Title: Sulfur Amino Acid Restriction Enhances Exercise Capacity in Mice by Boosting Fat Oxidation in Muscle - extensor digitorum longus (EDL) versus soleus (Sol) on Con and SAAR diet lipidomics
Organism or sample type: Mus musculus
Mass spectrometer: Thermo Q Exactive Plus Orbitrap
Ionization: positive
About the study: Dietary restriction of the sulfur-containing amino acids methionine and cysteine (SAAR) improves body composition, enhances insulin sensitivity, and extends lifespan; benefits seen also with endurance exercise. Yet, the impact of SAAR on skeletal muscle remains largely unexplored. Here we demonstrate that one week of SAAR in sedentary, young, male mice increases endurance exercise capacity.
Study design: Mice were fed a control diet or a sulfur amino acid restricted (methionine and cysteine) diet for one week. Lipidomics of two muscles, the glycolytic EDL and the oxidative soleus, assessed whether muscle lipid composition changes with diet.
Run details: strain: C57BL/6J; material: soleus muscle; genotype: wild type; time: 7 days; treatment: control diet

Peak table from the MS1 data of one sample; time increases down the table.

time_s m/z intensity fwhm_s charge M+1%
999 645.545 1.1e5 7 - -
999 739.575 1.0e5 28 - -
999 565.519 9.1e4 11 - -
1000 667.527 4.2e5 10 1 52
1000 715.663 7.9e4 30 - -
1000 717.784 7.7e4 15 - -
1000 614.274 6.6e4 11 - -
1001 844.678 5.8e5 13 1 52
1001 790.654 2.1e5 8 1 48
1001 794.685 2.1e5 11 - -
1001 508.545 1.8e5 8 - -
1001 586.465 1.3e5 35 - -
1001 634.613 1.2e5 14 - -
1001 656.543 1.0e5 17 - -
1001 742.618 7.6e4 11 - -
1003 817.715 4.4e5 10 - -
1003 989.861 1.5e5 15 1 86
1003 684.562 8.3e4 24 - -
1004 984.905 4.7e5 11 1 67
1004 677.691 1.7e5 11 - -
1004 831.708 1.4e5 6 - -
1004 764.796 1.0e5 7 - -
1004 772.273 7.7e4 6 - -
1006 688.587 2.9e5 8 - -
1006 996.914 1.0e5 10 - -
1006 327.201 7.3e4 13 - -
1006 728.587 7.1e4 23 - -
1007 971.285 3.0e5 10 1 84
1007 962.321 2.6e5 7 1 70
1007 985.300 2.1e5 8 1 71
1007 947.285 1.9e5 8 1 81
1007 626.571 1.2e5 15 - -
1007 536.165 8.0e4 18 - -
1008 829.715 3.9e5 11 1 28
1008 976.337 1.9e5 7 1 71
1008 934.290 1.3e5 6 1 72
1008 664.551 1.0e5 10 - -
1008 284.294 7.7e4 17 - -
1008 722.505 7.0e4 41 - -
1008 420.245 6.8e4 11 - -
1008 874.310 6.7e4 11 - -
1008 446.289 6.5e4 16 - -
1008 709.580 6.4e4 14 - -
1010 685.209 4.7e5 13 1 42
1010 479.280 1.9e5 18 - -
1010 974.947 1.6e5 39 1 66
1010 828.649 1.3e5 11 - -
1010 531.271 9.0e4 39 - -
1010 802.631 7.6e4 7 - -
1010 966.867 7.2e4 10 - -
1011 748.644 1.1e5 8 - -
1011 565.519 8.6e4 8 - -
1013 784.763 6.0e5 11 1 55
1013 664.587 3.7e5 17 - -
1013 836.695 1.2e5 6 - -
1013 740.638 1.2e5 14 - -
1013 532.438 6.2e4 10 - -
1014 697.660 4.0e5 11 1 68
1014 739.412 3.3e5 13 1 36
1014 798.780 2.7e5 14 1 63
1014 814.713 2.2e5 10 1 58
1014 706.741 8.7e4 7 - -
1014 399.357 7.6e4 10 - -
1015 870.694 2.4e5 14 1 55
1015 781.692 2.0e5 192 - -
1015 920.753 1.2e5 21 - -
1015 764.760 9.0e4 39 - -
1015 515.424 8.2e4 27 - -
1015 584.524 6.7e4 8 - -
1017 604.602 2.8e5 8 1 40
1017 644.595 1.1e5 7 - -
1017 875.788 8.7e4 32 - -
1017 901.804 6.4e4 11 - -
1018 690.566 4.9e5 17 1 51
1018 766.654 2.5e5 13 1 33
1018 670.610 1.7e5 8 1 57
1018 666.567 1.2e5 11 - -
1018 696.649 1.0e5 13 - -
1018 414.269 8.5e4 31 - -
1018 614.274 6.9e4 28 - -
1020 630.617 5.2e5 10 1 48
1020 619.527 2.3e5 13 - -
1020 735.733 1.3e5 8 - -
1020 850.712 1.2e5 11 - -
1020 698.630 9.8e4 6 - -
1020 585.240 9.6e4 30 - -
1020 639.582 8.4e4 10 - -
1021 548.503 4.7e5 13 1 43
1021 826.712 9.9e4 8 - -
1022 412.188 9.3e4 32 - -
1024 763.468 6.0e5 11 1 38
1024 645.543 1.2e5 7 - -
1024 858.694 9.9e4 10 - -
1024 339.289 8.7e4 10 - -
1024 500.337 6.9e4 10 - -
1027 876.728 3.1e5 14 1 60
1027 792.670 2.1e5 15 1 56
1027 736.645 1.6e5 21 1 54
1027 690.602 1.4e5 7 - -
1027 682.598 1.1e5 6 - -
1027 843.730 9.6e4 11 - -
1027 739.575 9.3e4 13 - -
1028 724.644 3.2e5 11 1 50
1028 605.550 1.1e5 11 - -
1028 668.653 9.2e4 8 - -
1028 738.661 8.8e4 7 - -
1028 934.879 8.6e4 8 - -
1028 269.099 7.1e4 7 - -
1030 659.627 6.6e4 17 - -
1031 666.602 4.1e5 18 - -
1031 846.695 9.6e4 7 - -
1031 821.741 6.0e4 17 - -
1032 728.584 1.4e5 13 - -
1032 646.011 1.0e5 52 - -
1032 600.479 9.7e4 18 - -
1032 792.735 9.0e4 58 - -
1032 719.621 8.7e4 20 - -
1032 626.590 8.7e4 34 - -
1032 430.258 7.5e4 22 - -
1032 476.321 7.1e4 15 - -
1034 756.425 5.7e5 10 1 19
1034 995.911 2.4e5 13 1 75
1034 618.617 2.1e5 8 1 50
1034 621.629 1.5e5 20 - -
1034 823.506 1.4e5 11 - -
1034 795.473 1.3e5 11 - -
1034 926.744 1.0e5 13 - -
1034 451.302 1.0e5 177 - -
1034 689.018 9.9e4 13 - -
1034 783.466 9.9e4 6 - -
1034 731.656 8.6e4 22 - -
1034 701.025 8.4e4 135 - -
1034 550.217 8.3e4 31 - -
1035 666.567 4.2e5 13 1 41
1035 930.920 1.2e5 69 - -
1035 774.354 1.0e5 7 - -
1035 639.581 9.3e4 72 - -
1035 809.455 7.8e4 6 - -
1035 610.624 7.7e4 22 - -
1037 641.598 1.4e5 72 - -
1037 922.769 1.2e5 13 1 63
1037 344.315 7.7e4 35 - -
1037 446.310 7.3e4 13 - -
1038 702.647 4.9e5 25 - -
1038 685.539 1.7e5 11 - -
1038 764.676 1.4e5 11 - -
1038 718.597 1.2e5 7 - -
1038 642.567 9.1e4 8 - -
1038 640.535 8.2e4 55 - -
1038 689.981 7.6e4 18 - -
1039 902.744 5.2e5 14 1 61
1039 750.660 4.9e5 8 1 56
1039 762.659 2.5e5 11 1 46
1039 904.905 2.2e5 87 - -
1039 536.576 1.2e5 7 - -
1039 279.231 1.0e5 94 - -
1039 675.677 9.5e4 55 - -
1039 684.561 7.3e4 22 - -
1039 894.691 7.1e4 7 - -
1041 893.908 8.8e4 17 - -
1041 446.289 7.9e4 27 - -
1041 534.451 7.1e4 29 - -
1041 715.662 6.9e4 15 - -
1042 852.729 1.5e5 14 1 61
1042 388.253 1.0e5 66 - -
1042 699.639 8.3e4 22 - -
1044 846.660 3.0e5 11 1 62
1044 830.662 2.0e5 11 1 54
1044 905.908 1.3e5 97 - -
1044 688.983 8.7e4 28 - -
1044 647.643 7.6e4 17 - -
1045 668.582 2.1e5 11 - -
1045 948.785 1.2e5 13 - -
1045 734.629 1.1e5 6 - -
1045 739.574 9.8e4 8 - -
1045 360.207 6.9e4 10 - -
1046 776.676 2.7e5 10 1 40
1046 774.661 8.4e4 10 - -
1046 585.240 8.0e4 22 - -
1048 886.749 9.5e4 18 - -
1049 928.759 6.2e5 14 1 60
1049 804.718 1.1e5 65 - -
1049 883.699 8.4e4 6 - -
1049 658.510 6.9e4 15 - -
1051 672.626 1.3e5 7 - -
1051 256.263 9.0e4 20 - -
1051 671.342 8.9e4 55 - -
1052 632.633 4.5e5 10 1 43
1052 767.442 3.5e5 11 1 30
1052 737.749 1.3e5 6 - -
1052 590.493 1.0e5 18 - -
1052 556.529 9.6e4 8 - -
1052 931.924 8.1e4 20 - -
1052 550.217 8.1e4 7 - -
1052 616.462 7.9e4 14 - -
1052 596.509 7.2e4 11 - -
1053 694.599 4.7e5 10 1 41
1053 709.680 1.2e5 203 - -
1053 623.368 1.1e5 6 - -
1053 399.357 8.8e4 42 - -
